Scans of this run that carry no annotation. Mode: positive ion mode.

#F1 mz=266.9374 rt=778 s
# peak_mz I
185.128 270
194.134 1000
202.895 35
203.139 827
212.144 96
220.906 63
226.155 82

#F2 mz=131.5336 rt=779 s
# peak_mz I
79.000 255
79.018 35
88.005 1000
97.010 97
111.021 84
115.964 173
116.972 48

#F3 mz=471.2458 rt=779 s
# peak_mz I
53.919 48
92.940 51
136.931 50
166.945 98
183.912 64
194.941 1000
205.969 144
210.968 64
212.951 275
217.957 448
219.985 160
227.938 68
234.000 153
258.982 63
262.032 77
301.704 57
317.178 181
324.952 47
329.384 52
415.195 94
433.206 61
453.171 176

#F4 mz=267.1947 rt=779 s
# peak_mz I
116.968 31
185.128 266
194.134 1000
203.139 902
206.143 37
212.144 111
220.906 48
226.155 70
267.195 103

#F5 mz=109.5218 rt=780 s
# peak_mz I
68.994 36
77.002 36
77.999 942
87.005 1000

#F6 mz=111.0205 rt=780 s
# peak_mz I
77.999 45
79.000 421
87.004 33
88.005 1000
97.010 94

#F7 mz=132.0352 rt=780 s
# peak_mz I
78.999 187
79.018 37
79.997 141
88.005 1000
89.002 697
97.010 160
98.007 67
100.014 68
111.020 100
112.018 90
115.964 142
116.972 46
117.960 83

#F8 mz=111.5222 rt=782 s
# peak_mz I
79.000 208
79.997 155
88.005 1000
89.002 634
97.010 117
98.008 100

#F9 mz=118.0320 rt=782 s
# peak_mz I
58.066 62
59.074 47
76.933 38
77.006 544
95.016 1000
112.967 58
118.032 167

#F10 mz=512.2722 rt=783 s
# peak_mz I
166.946 106
176.930 60
194.941 924
205.969 33
212.951 284
217.957 1000
219.985 41
234.000 49
235.968 138
258.983 94
415.195 41

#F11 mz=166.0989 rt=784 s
# peak_mz I
84.012 118
102.022 297
115.964 47
120.033 95
124.956 79
125.038 56
142.967 1000
143.048 35
151.075 729
166.099 436

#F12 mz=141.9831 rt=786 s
# peak_mz I
59.931 112
100.957 107
110.845 36
118.968 1000
141.983 113

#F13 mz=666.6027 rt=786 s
# peak_mz I
121.014 70
137.008 203
153.003 435
155.019 222
171.014 1000
178.035 41
194.030 39
391.305 334
643.587 267

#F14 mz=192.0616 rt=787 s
# peak_mz I
68.983 39
72.045 62
82.014 80
86.993 36
96.996 160
100.025 73
110.009 307
118.984 41
123.964 88
128.019 1000
146.030 103
150.022 41
151.035 213
169.034 40

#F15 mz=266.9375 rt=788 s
# peak_mz I
185.128 281
194.134 1000
202.895 42
203.139 923
212.144 119
220.906 73
226.155 74

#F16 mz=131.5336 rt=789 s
# peak_mz I
79.000 307
88.005 1000
97.010 90
111.021 39
115.964 167
116.972 42

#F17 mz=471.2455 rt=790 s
# peak_mz I
53.915 60
113.062 49
166.946 209
176.930 96
180.924 76
184.956 62
194.941 1000
205.969 184
212.951 364
217.957 580
219.985 166
222.755 59
227.938 89
234.001 110
248.016 80
252.153 61
258.982 56
317.178 87
415.195 76
453.170 270

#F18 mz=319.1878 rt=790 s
# peak_mz I
61.986 12
70.091 12
90.862 12
162.936 12
198.113 15
209.135 12
227.179 16
269.124 22
273.184 38
319.188 1000

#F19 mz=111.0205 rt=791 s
# peak_mz I
77.999 38
79.000 233
88.005 1000
97.010 69

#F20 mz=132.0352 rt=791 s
# peak_mz I
79.000 224
79.997 79
88.005 1000
89.003 755
91.009 35
97.010 137
98.008 96
100.014 71
111.021 56
112.018 75
115.964 140
116.972 38
117.960 81

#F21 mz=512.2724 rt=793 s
# peak_mz I
166.946 136
176.931 69
184.956 33
194.941 1000
205.969 44
212.951 314
217.957 994
219.985 60
234.000 36
235.967 162
258.983 96
415.195 47

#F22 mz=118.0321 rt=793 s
# peak_mz I
58.066 65
59.074 58
76.934 59
77.006 553
95.016 1000
112.967 46
113.027 32
118.032 196

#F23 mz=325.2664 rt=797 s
# peak_mz I
69.071 35
77.006 544
81.071 44
83.086 34
95.016 1000
95.086 43
97.102 34
118.032 149
309.260 92

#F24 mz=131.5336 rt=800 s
# peak_mz I
79.000 219
88.005 1000
97.010 102
111.021 80
115.964 129
116.972 32

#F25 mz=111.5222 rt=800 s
# peak_mz I
79.000 242
79.997 148
88.005 1000
89.002 736
91.006 32
97.010 107
98.008 73

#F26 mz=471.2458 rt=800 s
# peak_mz I
75.945 50
166.946 197
190.052 54
194.941 1000
205.969 146
209.928 58
212.951 400
217.957 485
219.985 134
224.154 52
234.000 125
235.967 83
248.016 113
262.031 89
317.178 111
383.741 51
393.748 57
412.665 63
415.195 78
449.459 54
453.171 352
457.024 67

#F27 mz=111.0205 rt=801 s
# peak_mz I
79.000 302
88.005 1000
97.010 87

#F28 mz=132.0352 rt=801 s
# peak_mz I
79.000 181
79.019 61
79.997 145
88.005 1000
89.002 827
91.009 40
97.010 210
98.008 118
100.014 77
111.021 89
112.018 66
115.964 160
117.960 98

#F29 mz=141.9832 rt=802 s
# peak_mz I
59.931 140
100.957 131
118.968 1000
141.983 131

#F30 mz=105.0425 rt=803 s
# peak_mz I
53.039 254
77.039 167
95.050 1000
105.045 375

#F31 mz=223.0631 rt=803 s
# peak_mz I
195.114 1000
207.032 50
223.064 174

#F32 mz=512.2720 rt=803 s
# peak_mz I
166.946 141
176.931 72
194.941 1000
205.969 45
212.951 305
217.957 982
219.985 52
234.001 37
235.967 143
248.016 38
258.983 86
415.195 44

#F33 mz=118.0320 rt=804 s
# peak_mz I
58.066 39
59.074 30
76.933 55
77.006 556
95.016 1000
95.049 31
112.967 47
118.032 221

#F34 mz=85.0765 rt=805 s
# peak_mz I
51.032 61
58.029 61
58.066 72
68.050 124
85.077 1000

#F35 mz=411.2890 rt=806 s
# peak_mz I
86.097 43
101.128 32
115.861 30
194.134 39
203.139 32
216.809 43
216.820 64
224.134 29
225.011 29
281.043 28
306.052 26
306.988 28
310.809 26
321.230 29
341.272 104
350.277 125
370.790 58
388.265 44
411.290 1000

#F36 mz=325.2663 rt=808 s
# peak_mz I
77.006 676
81.070 47
83.086 36
95.016 1000
95.086 41
97.102 42
109.102 31
118.032 133
309.261 70

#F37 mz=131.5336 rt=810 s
# peak_mz I
79.000 330
88.005 1000
97.010 50
111.021 62
115.964 142
116.972 32

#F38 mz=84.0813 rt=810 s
# peak_mz I
54.904 67
56.050 1000
84.081 144

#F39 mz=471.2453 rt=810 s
# peak_mz I
166.946 168
172.952 46
176.931 60
194.941 1000
205.969 123
209.926 49
210.968 48
212.951 309
217.957 425
219.984 106
223.980 63
229.122 127
233.960 44
234.000 106
235.967 57
248.016 83
258.982 46
317.178 118
323.910 48
367.973 47
415.198 84
453.171 201

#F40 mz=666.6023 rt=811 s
# peak_mz I
121.014 44
137.009 179
153.003 401
155.019 238
171.014 1000
194.030 71
389.290 48
391.306 308
414.320 38
643.588 299

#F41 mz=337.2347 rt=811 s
# peak_mz I
55.055 63
62.972 61
67.055 112
68.904 53
69.071 101
81.071 134
83.086 75
87.100 55
93.070 56
95.086 134
109.101 75
123.117 64
126.066 57
216.273 60
217.754 114
249.182 74
337.238 1000

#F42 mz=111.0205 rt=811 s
# peak_mz I
79.000 306
88.005 1000
97.010 85

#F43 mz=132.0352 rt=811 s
# peak_mz I
79.000 153
79.018 47
79.997 143
88.005 1000
89.003 691
97.010 112
98.008 111
100.014 65
111.021 88
112.018 84
115.964 169
116.972 42
117.960 55

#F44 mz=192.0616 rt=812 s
# peak_mz I
68.983 44
71.061 39
72.045 83
78.985 40
82.014 75
86.993 44
96.996 154
100.025 83
110.009 358
123.964 79
128.019 1000
146.030 123
150.022 47
151.035 184
169.034 41

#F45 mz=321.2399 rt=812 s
# peak_mz I
58.065 27
86.972 43
121.841 32
124.155 30
198.774 31
219.082 48
321.240 1000

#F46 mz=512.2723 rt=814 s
# peak_mz I
166.945 101
176.930 59
194.941 930
212.951 275
217.957 1000
219.984 41
234.000 40
235.967 145
258.983 72

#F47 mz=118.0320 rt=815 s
# peak_mz I
59.074 54
77.006 586
95.016 1000
112.967 39
118.032 150

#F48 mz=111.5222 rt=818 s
# peak_mz I
79.000 204
79.997 114
88.005 1000
89.002 651
97.010 184
98.008 54

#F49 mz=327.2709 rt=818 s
# peak_mz I
77.006 540
81.070 36
83.086 32
95.016 1000
95.086 35
97.102 41
118.032 131
309.260 76
327.271 761

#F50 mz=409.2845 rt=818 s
# peak_mz I
63.932 245
64.014 245
67.898 240
105.923 248
119.986 229
145.149 234
164.959 220
216.816 419
341.272 718
350.276 1000
370.789 381
393.280 393

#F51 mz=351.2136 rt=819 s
# peak_mz I
95.016 31
170.995 55
174.990 37
185.011 77
189.005 90
199.026 40
203.021 39
205.920 31
225.041 50
239.058 36
265.996 38
293.151 74
310.235 1000
329.043 32
333.135 34
333.204 44
351.214 847

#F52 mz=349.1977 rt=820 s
# peak_mz I
169.077 20
170.186 18
179.143 21
303.268 36
331.134 33
331.263 64
349.199 1000

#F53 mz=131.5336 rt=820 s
# peak_mz I
69.994 44
79.000 274
88.005 1000
97.010 131
100.014 62
109.022 33
111.020 37
115.964 224
124.943 32
125.033 33
129.003 31

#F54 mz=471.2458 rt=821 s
# peak_mz I
79.901 65
127.152 56
154.942 78
166.946 136
176.930 75
184.895 77
194.941 1000
200.103 66
205.969 170
212.951 245
217.956 492
219.985 140
224.250 76
234.000 139
248.015 119
272.932 67
317.178 165
331.094 62
453.171 211

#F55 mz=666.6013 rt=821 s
# peak_mz I
121.014 55
137.008 177
153.003 398
155.019 197
171.014 1000
194.030 69
389.290 35
391.306 316
414.321 39
625.576 36
643.587 296

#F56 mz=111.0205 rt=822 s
# peak_mz I
79.000 314
88.005 1000
97.010 78

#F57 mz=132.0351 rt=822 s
# peak_mz I
78.999 158
79.018 30
79.997 133
88.005 1000
89.002 643
97.010 123
98.008 116
100.014 63
111.020 72
112.018 41
115.964 145
117.960 70

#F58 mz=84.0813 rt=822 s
# peak_mz I
56.050 1000
57.053 80
59.056 60
68.015 57
84.081 138

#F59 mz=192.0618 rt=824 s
# peak_mz I
68.983 31
72.045 97
78.985 61
82.014 76
86.993 35
96.996 193
100.025 74
110.009 288
118.984 45
123.965 68
128.019 1000
146.030 115
150.022 88
151.035 215
169.035 56

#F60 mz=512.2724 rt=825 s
# peak_mz I
166.945 118
176.930 33
194.941 803
212.951 242
217.957 1000
219.985 46
234.001 54
235.967 137
248.016 31
258.983 81
415.194 40

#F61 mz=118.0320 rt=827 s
# peak_mz I
77.006 482
95.016 1000
112.967 31
113.027 38
118.032 172

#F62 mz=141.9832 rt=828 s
# peak_mz I
55.043 34
59.931 101
100.957 112
118.968 1000
124.931 36
139.980 34
141.983 161

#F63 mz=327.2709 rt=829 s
# peak_mz I
77.006 581
81.070 38
83.086 34
95.016 1000
95.086 32
97.102 40
118.032 143
309.261 71
327.271 823

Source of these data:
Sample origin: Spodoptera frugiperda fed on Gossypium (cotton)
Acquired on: Q Exactive
Preparation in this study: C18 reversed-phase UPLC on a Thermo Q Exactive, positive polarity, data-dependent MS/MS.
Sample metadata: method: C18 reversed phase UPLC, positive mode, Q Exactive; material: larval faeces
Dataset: Massive Cotton pos gutcontent faeces
